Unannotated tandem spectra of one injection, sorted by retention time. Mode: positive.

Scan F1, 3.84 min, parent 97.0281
#1 97.009 100%
#2 97.036 32%
#3 97.076 33%

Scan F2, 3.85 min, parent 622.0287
#1 206.965 11%
#2 267.951 8%
#3 290.927 8%
#4 312.954 8%
#5 334.938 12%
#6 370.957 8%
#7 371.974 11%
#8 388.769 12%
#9 413.994 12%
#10 478.000 8%
#11 512.811 10%
#12 517.315 13%
#13 536.826 9%
#14 540.006 16%
#15 562.853 11%
#16 579.835 8%
#17 597.002 9%
#18 622.035 100%

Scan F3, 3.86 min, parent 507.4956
#1 168.980 39%
#2 241.940 33%
#3 247.025 20%
#4 303.371 24%
#5 315.878 26%
#6 321.933 24%
#7 340.043 20%
#8 370.372 33%
#9 405.858 35%
#10 408.849 26%
#11 410.883 27%
#12 451.477 54%
#13 481.002 29%
#14 486.921 21%
#15 489.473 23%
#16 498.492 100%
#17 498.992 40%
#18 507.493 71%

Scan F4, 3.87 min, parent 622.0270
#1 245.939 14%
#2 265.949 9%
#3 305.835 8%
#4 333.951 8%
#5 389.860 8%
#6 393.970 9%
#7 399.848 12%
#8 446.969 9%
#9 475.003 9%
#10 475.995 10%
#11 477.991 9%
#12 486.972 9%
#13 504.364 8%
#14 507.820 12%
#15 540.009 23%
#16 580.299 13%
#17 607.080 8%
#18 622.031 100%

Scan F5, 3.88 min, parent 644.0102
#1 174.006 18%
#2 183.140 17%
#3 308.906 24%
#4 320.873 14%
#5 372.802 13%
#6 461.329 14%
#7 469.216 14%
#8 504.816 21%
#9 536.732 14%
#10 549.005 14%
#11 565.136 19%
#12 579.726 13%
#13 600.991 20%
#14 607.230 13%
#15 623.242 28%
#16 624.353 18%
#17 641.620 15%
#18 644.011 100%

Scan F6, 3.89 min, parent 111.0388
#1 79.020 41%
#2 88.024 83%
#3 91.028 26%
#4 92.940 20%
#5 97.026 100%
#6 98.863 12%
#7 99.012 23%
#8 101.925 9%

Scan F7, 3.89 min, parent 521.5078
#1 304.879 11%
#2 312.870 12%
#3 321.932 10%
#4 404.744 10%
#5 442.484 12%
#6 452.949 11%
#7 464.383 10%
#8 466.006 10%
#9 482.992 12%
#10 492.956 10%
#11 498.492 43%
#12 500.494 14%
#13 502.506 11%
#14 507.323 10%
#15 507.499 100%
#16 507.995 11%
#17 511.027 11%
#18 516.493 12%

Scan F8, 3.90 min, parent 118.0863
#1 81.520 15%
#2 118.087 100%

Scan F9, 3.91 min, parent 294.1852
#1 215.093 12%
#2 233.082 16%
#3 250.936 8%
#4 266.896 13%
#5 273.923 23%
#6 274.953 7%
#7 276.936 5%
#8 277.045 16%
#9 277.085 10%
#10 291.302 9%
#11 294.183 100%

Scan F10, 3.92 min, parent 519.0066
#1 212.913 18%
#2 229.920 23%
#3 245.028 20%
#4 318.877 23%
#5 321.930 27%
#6 331.384 20%
#7 395.478 34%
#8 433.942 18%
#9 451.490 22%
#10 451.954 18%
#11 457.798 18%
#12 462.923 18%
#13 467.985 35%
#14 498.492 38%
#15 498.992 24%
#16 507.503 100%
#17 508.003 36%
#18 508.022 31%

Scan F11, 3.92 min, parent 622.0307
#1 225.988 10%
#2 262.922 10%
#3 287.946 17%
#4 291.944 11%
#5 329.959 21%
#6 336.951 9%
#7 362.888 11%
#8 370.980 14%
#9 371.957 10%
#10 374.334 13%
#11 389.443 11%
#12 429.843 10%
#13 446.825 18%
#14 456.095 9%
#15 478.985 8%
#16 532.821 9%
#17 586.363 13%
#18 622.031 100%

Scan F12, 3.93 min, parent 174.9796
#1 138.958 2%
#2 143.984 15%
#3 158.044 18%
#4 174.981 100%

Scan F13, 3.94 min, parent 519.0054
#1 230.929 20%
#2 238.957 17%
#3 273.861 16%
#4 330.962 19%
#5 341.388 20%
#6 404.817 20%
#7 424.498 37%
#8 428.476 25%
#9 435.079 17%
#10 440.824 20%
#11 498.487 44%
#12 500.831 17%
#13 502.840 21%
#14 503.846 23%
#15 507.496 100%
#16 508.013 17%
#17 511.017 27%
#18 516.505 19%

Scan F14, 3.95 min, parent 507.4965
#1 247.930 13%
#2 291.960 14%
#3 314.860 14%
#4 340.922 12%
#5 341.883 18%
#6 358.870 14%
#7 377.878 11%
#8 394.162 15%
#9 429.799 22%
#10 433.950 12%
#11 439.813 13%
#12 452.020 12%
#13 467.046 15%
#14 480.481 16%
#15 490.011 17%
#16 498.489 15%
#17 498.992 14%
#18 507.497 100%

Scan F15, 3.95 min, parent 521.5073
#1 170.975 47%
#2 305.031 38%
#3 339.229 36%
#4 348.879 38%
#5 361.955 42%
#6 365.020 36%
#7 373.777 53%
#8 399.970 37%
#9 416.183 52%
#10 431.965 49%
#11 455.878 67%
#12 468.789 48%
#13 498.475 100%
#14 498.993 83%
#15 499.987 38%
#16 508.002 90%
#17 508.497 38%
#18 519.539 62%

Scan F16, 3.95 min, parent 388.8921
#1 210.986 23%
#2 218.091 16%
#3 298.851 20%
#4 312.912 19%
#5 316.850 20%
#6 318.849 21%
#7 330.372 24%
#8 332.962 36%
#9 333.858 20%
#10 342.415 19%
#11 352.874 44%
#12 368.866 26%
#13 369.890 22%
#14 370.885 69%
#15 371.181 18%
#16 387.154 23%
#17 387.266 17%
#18 388.890 100%

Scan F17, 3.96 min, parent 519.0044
#1 150.965 11%
#2 164.969 10%
#3 259.915 10%
#4 345.820 11%
#5 351.020 10%
#6 357.982 9%
#7 370.791 12%
#8 395.488 22%
#9 424.983 10%
#10 436.338 10%
#11 436.897 10%
#12 447.506 11%
#13 449.378 9%
#14 498.491 38%
#15 507.500 100%
#16 507.990 20%
#17 510.493 10%
#18 510.659 10%

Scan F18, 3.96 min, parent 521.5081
#1 95.016 23%
#2 229.922 23%
#3 309.935 23%
#4 339.870 29%
#5 404.487 31%
#6 457.875 34%
#7 467.829 21%
#8 489.067 21%
#9 498.492 70%
#10 498.994 29%
#11 499.038 31%
#12 499.113 23%
#13 500.477 22%
#14 507.492 100%
#15 507.614 24%
#16 509.996 26%
#17 511.011 20%
#18 516.507 46%

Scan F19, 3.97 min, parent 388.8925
#1 149.024 26%
#2 235.859 29%
#3 247.881 32%
#4 292.906 28%
#5 307.844 23%
#6 310.903 35%
#7 314.857 37%
#8 323.860 21%
#9 329.879 65%
#10 339.035 31%
#11 356.007 24%
#12 358.864 29%
#13 361.868 35%
#14 370.890 30%
#15 372.878 22%
#16 379.427 20%
#17 387.263 33%
#18 388.887 100%

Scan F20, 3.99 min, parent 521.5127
#1 156.929 21%
#2 214.053 20%
#3 245.936 16%
#4 295.842 16%
#5 338.866 18%
#6 377.017 16%
#7 379.289 17%
#8 411.330 15%
#9 428.388 25%
#10 446.848 16%
#11 451.483 26%
#12 498.488 100%
#13 506.950 16%
#14 507.502 77%
#15 508.763 19%
#16 516.507 26%
#17 519.532 18%
#18 520.006 18%

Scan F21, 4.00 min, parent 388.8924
#1 187.916 52%
#2 233.897 24%
#3 242.918 33%
#4 262.914 20%
#5 269.919 32%
#6 291.173 25%
#7 314.850 36%
#8 318.888 22%
#9 334.856 22%
#10 338.888 32%
#11 366.945 35%
#12 368.878 40%
#13 370.884 85%
#14 376.942 28%
#15 378.443 33%
#16 386.894 27%
#17 387.195 23%
#18 388.894 100%

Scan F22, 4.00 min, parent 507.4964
#1 150.967 22%
#2 175.015 12%
#3 308.906 14%
#4 334.104 21%
#5 342.918 13%
#6 348.100 13%
#7 353.877 24%
#8 368.887 12%
#9 370.363 16%
#10 429.504 23%
#11 446.314 14%
#12 446.861 14%
#13 451.489 14%
#14 457.270 16%
#15 470.777 13%
#16 488.819 12%
#17 498.481 30%
#18 507.497 100%

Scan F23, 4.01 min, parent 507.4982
#1 115.014 24%
#2 151.966 16%
#3 256.959 18%
#4 323.841 23%
#5 330.893 14%
#6 350.938 24%
#7 376.878 17%
#8 388.992 14%
#9 410.447 16%
#10 418.875 30%
#11 447.488 18%
#12 447.842 24%
#13 471.412 19%
#14 480.477 30%
#15 488.815 24%
#16 491.298 17%
#17 498.492 20%
#18 507.503 100%

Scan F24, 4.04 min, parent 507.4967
#1 247.932 22%
#2 306.827 24%
#3 310.004 24%
#4 362.364 33%
#5 366.902 25%
#6 368.786 30%
#7 390.358 30%
#8 414.466 24%
#9 419.865 24%
#10 424.461 23%
#11 431.831 23%
#12 434.775 24%
#13 436.838 23%
#14 453.971 24%
#15 498.488 100%
#16 500.325 20%
#17 500.996 29%
#18 507.503 65%

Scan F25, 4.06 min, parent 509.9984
#1 95.013 28%
#2 243.977 29%
#3 256.959 23%
#4 320.927 25%
#5 339.994 32%
#6 395.482 43%
#7 424.469 34%
#8 424.995 29%
#9 431.851 25%
#10 455.872 23%
#11 472.783 25%
#12 481.213 24%
#13 487.372 25%
#14 488.815 28%
#15 498.487 49%
#16 498.517 41%
#17 507.491 100%
#18 510.006 38%

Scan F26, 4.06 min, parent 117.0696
#1 117.054 100%
#2 117.079 99%

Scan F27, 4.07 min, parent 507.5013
#1 151.028 22%
#2 234.872 21%
#3 285.850 17%
#4 308.334 20%
#5 353.954 20%
#6 388.345 16%
#7 388.814 18%
#8 393.352 16%
#9 410.843 13%
#10 414.065 12%
#11 433.976 15%
#12 437.851 13%
#13 442.484 18%
#14 461.281 15%
#15 490.841 16%
#16 498.492 89%
#17 498.596 14%
#18 507.501 100%

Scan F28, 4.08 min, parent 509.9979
#1 152.996 14%
#2 227.919 11%
#3 255.071 11%
#4 256.004 15%
#5 287.848 10%
#6 300.914 11%
#7 320.008 14%
#8 325.126 12%
#9 342.873 11%
#10 361.797 14%
#11 395.476 15%
#12 442.492 12%
#13 480.482 11%
#14 495.963 10%
#15 498.497 22%
#16 499.512 12%
#17 507.499 100%
#18 507.567 18%

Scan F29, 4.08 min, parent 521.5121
#1 241.946 27%
#2 247.005 19%
#3 321.924 30%
#4 348.984 25%
#5 366.832 21%
#6 395.485 24%
#7 437.329 22%
#8 446.857 33%
#9 453.960 21%
#10 481.059 26%
#11 498.489 83%
#12 500.906 23%
#13 503.276 22%
#14 507.496 100%
#15 507.995 39%
#16 512.547 23%
#17 516.494 32%
#18 519.005 40%

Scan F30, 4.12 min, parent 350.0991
#1 129.052 8%
#2 267.848 11%
#3 272.888 6%
#4 288.871 4%
#5 298.942 10%
#6 303.010 6%
#7 304.874 10%
#8 308.907 6%
#9 332.223 12%
#10 332.888 8%
#11 338.881 6%
#12 350.101 100%

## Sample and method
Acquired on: maXis
Method: C18 reverse phase, ESI positive, maXis
Run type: pooled QC
Study: Shiseido skin samples
